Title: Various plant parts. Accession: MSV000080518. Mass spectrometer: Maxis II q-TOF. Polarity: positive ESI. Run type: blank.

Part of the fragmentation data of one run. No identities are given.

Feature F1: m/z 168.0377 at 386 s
#m/z  relative abundance
84.962  19
108.085  8
109.061  9
110.083  9
124.086  11
125.080  11
133.106  11
143.967  9
150.065  8
151.014  73
151.084  18
151.101  26
152.029  10
168.037  100

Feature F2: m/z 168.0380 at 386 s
#m/z  relative abundance
82.023  10
86.966  10
109.003  18
117.079  7
124.092  8
126.091  12
134.064  10
138.124  10
150.108  7
151.014  100
151.057  6
151.101  45
152.020  19
168.035  72

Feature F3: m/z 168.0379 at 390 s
#m/z  relative abundance
82.023  7
89.066  13
108.999  12
109.063  7
109.082  13
111.055  10
122.083  7
124.088  9
131.059  9
150.070  7
151.011  100
151.100  25
152.102  7
168.041  45

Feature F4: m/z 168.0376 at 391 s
#m/z  relative abundance
109.001  6
109.105  4
114.064  9
124.088  16
126.068  25
140.068  6
149.027  11
151.012  100
151.097  41
152.078  6
168.038  16

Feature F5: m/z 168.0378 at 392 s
#m/z  relative abundance
81.076  16
84.962  13
97.029  16
109.003  13
109.069  47
125.096  36
127.068  14
127.993  12
131.091  17
139.098  14
149.972  12
151.012  100
151.098  27
168.038  73

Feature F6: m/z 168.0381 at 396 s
#m/z  relative abundance
83.047  8
106.006  8
109.063  15
110.074  9
126.089  7
149.027  6
149.090  7
150.067  14
150.130  7
151.012  100
151.098  43
152.012  6
153.093  8
168.040  81

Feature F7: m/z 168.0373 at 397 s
#m/z  relative abundance
82.026  20
86.058  10
109.073  11
115.007  9
116.109  10
125.066  11
125.092  29
126.082  10
149.090  8
150.065  38
151.015  100
151.095  21
152.007  17
168.035  85

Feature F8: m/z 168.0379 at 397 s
#m/z  relative abundance
84.961  8
107.087  6
109.073  14
110.053  9
125.087  22
126.066  13
127.062  7
133.092  10
141.121  7
149.073  7
150.065  6
151.013  100
152.010  13
168.038  52

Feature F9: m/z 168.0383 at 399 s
#m/z  relative abundance
89.059  16
108.997  5
109.067  6
110.071  10
125.087  9
127.068  5
145.184  8
150.106  7
151.014  100
151.099  14
152.984  6
162.206  7
168.038  39

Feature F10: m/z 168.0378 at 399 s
#m/z  relative abundance
109.001  10
109.057  7
121.025  9
124.088  6
125.083  17
126.080  7
128.915  10
133.083  6
150.066  13
150.933  6
151.013  100
151.075  9
151.094  16
151.172  6

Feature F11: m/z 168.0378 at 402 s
#m/z  relative abundance
82.026  18
83.067  13
95.088  19
109.000  20
110.043  9
122.134  10
125.092  11
126.073  11
146.028  10
151.010  100
151.098  17
152.017  9
152.068  13
168.040  77

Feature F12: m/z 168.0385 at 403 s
#m/z  relative abundance
82.023  9
89.060  15
95.056  7
103.971  9
107.092  7
109.063  8
109.100  10
124.088  10
151.009  100
151.030  7
151.091  25
152.018  26
152.053  9
168.037  59

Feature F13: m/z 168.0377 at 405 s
#m/z  relative abundance
82.027  15
109.000  28
111.044  11
123.102  10
124.145  10
125.092  22
126.093  9
150.067  20
150.096  11
151.013  100
151.097  42
152.013  15
152.110  14
168.040  40

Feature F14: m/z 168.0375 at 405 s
#m/z  relative abundance
79.051  8
82.023  8
89.059  45
107.972  10
109.036  6
109.064  24
124.087  17
126.069  6
127.089  10
141.074  11
150.065  37
151.012  100
151.094  26
168.040  39

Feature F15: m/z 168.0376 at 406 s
#m/z  relative abundance
82.032  11
109.086  8
120.935  6
121.101  10
124.097  7
125.070  16
125.079  22
126.075  8
133.103  11
150.077  8
151.010  100
151.095  29
152.007  7
168.039  93

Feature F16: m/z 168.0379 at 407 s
#m/z  relative abundance
83.075  8
85.966  8
95.085  14
109.036  8
109.059  7
109.076  12
109.090  8
111.078  8
125.092  16
150.094  8
151.014  100
151.074  20
152.031  7
168.038  67

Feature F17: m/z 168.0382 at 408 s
#m/z  relative abundance
99.090  4
108.997  6
109.075  11
125.062  7
125.091  4
137.061  8
150.066  12
151.014  100
151.062  14
151.094  31
168.039  72

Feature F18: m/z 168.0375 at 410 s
#m/z  relative abundance
79.053  9
83.060  9
107.968  13
109.003  11
109.078  15
122.070  7
125.086  7
127.094  12
150.073  15
150.091  14
151.014  98
151.095  35
152.013  16
168.039  100

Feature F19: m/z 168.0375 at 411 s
#m/z  relative abundance
82.026  15
89.062  12
109.001  12
109.078  15
111.044  8
124.095  13
125.055  7
125.083  19
127.062  9
127.102  7
141.088  9
151.013  100
151.093  26
168.039  75

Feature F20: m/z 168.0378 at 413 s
#m/z  relative abundance
82.024  33
98.070  12
100.078  14
109.002  13
123.989  10
125.078  17
125.095  12
133.083  10
137.094  10
150.059  11
151.014  100
151.065  21
151.094  38
168.040  51

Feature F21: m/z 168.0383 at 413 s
#m/z  relative abundance
72.891  9
84.047  14
108.052  10
109.063  8
109.079  20
109.101  12
125.084  14
127.071  15
150.060  10
150.077  8
151.012  100
151.072  12
151.096  40
168.039  64

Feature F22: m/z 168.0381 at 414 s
#m/z  relative abundance
83.060  6
85.030  9
110.086  14
125.082  15
127.098  7
136.106  8
141.122  7
150.073  12
151.013  100
151.072  7
151.096  22
152.014  8
152.078  7
168.038  23

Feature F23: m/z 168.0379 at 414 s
#m/z  relative abundance
75.023  8
82.029  10
90.937  8
105.032  8
109.036  9
109.061  23
109.092  8
112.084  12
125.090  21
149.970  10
150.094  8
151.015  91
151.097  17
168.040  100

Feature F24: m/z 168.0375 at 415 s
#m/z  relative abundance
109.059  4
123.078  7
124.086  28
125.078  15
126.071  14
133.090  10
149.943  6
150.067  8
151.012  100
151.047  11
151.097  28
152.015  17
152.071  9
168.038  22

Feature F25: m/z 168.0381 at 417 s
#m/z  relative abundance
82.025  10
85.025  9
108.998  20
109.067  31
123.085  14
125.084  45
127.048  10
135.081  10
141.119  9
150.066  14
151.015  100
151.095  38
162.014  10
168.036  55

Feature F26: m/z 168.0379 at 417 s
#m/z  relative abundance
77.965  5
83.026  6
122.066  7
123.080  6
124.117  8
125.095  11
126.062  7
127.089  5
149.129  4
150.104  5
151.012  100
151.098  32
152.027  5
168.038  32

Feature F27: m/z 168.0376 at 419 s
#m/z  relative abundance
82.025  9
84.964  7
89.059  17
108.910  8
123.092  17
125.087  29
126.076  8
133.039  10
141.074  11
150.104  8
151.013  100
151.097  35
152.013  15
168.040  69

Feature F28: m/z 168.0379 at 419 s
#m/z  relative abundance
82.026  19
84.958  20
89.057  18
99.043  9
102.975  13
109.072  25
122.101  9
123.078  11
125.091  25
133.083  10
149.095  9
151.010  49
151.098  22
168.038  100

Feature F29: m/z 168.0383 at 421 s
#m/z  relative abundance
84.959  11
89.056  10
109.074  10
113.107  9
124.084  11
126.069  8
126.091  10
143.884  10
149.100  10
151.009  100
151.048  10
151.098  17
152.019  16
168.038  67

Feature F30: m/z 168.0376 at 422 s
#m/z  relative abundance
109.065  5
110.056  5
112.075  5
124.084  12
124.101  5
125.084  15
126.054  14
126.089  6
149.022  6
149.936  8
150.069  11
151.012  100
151.096  8
168.036  59
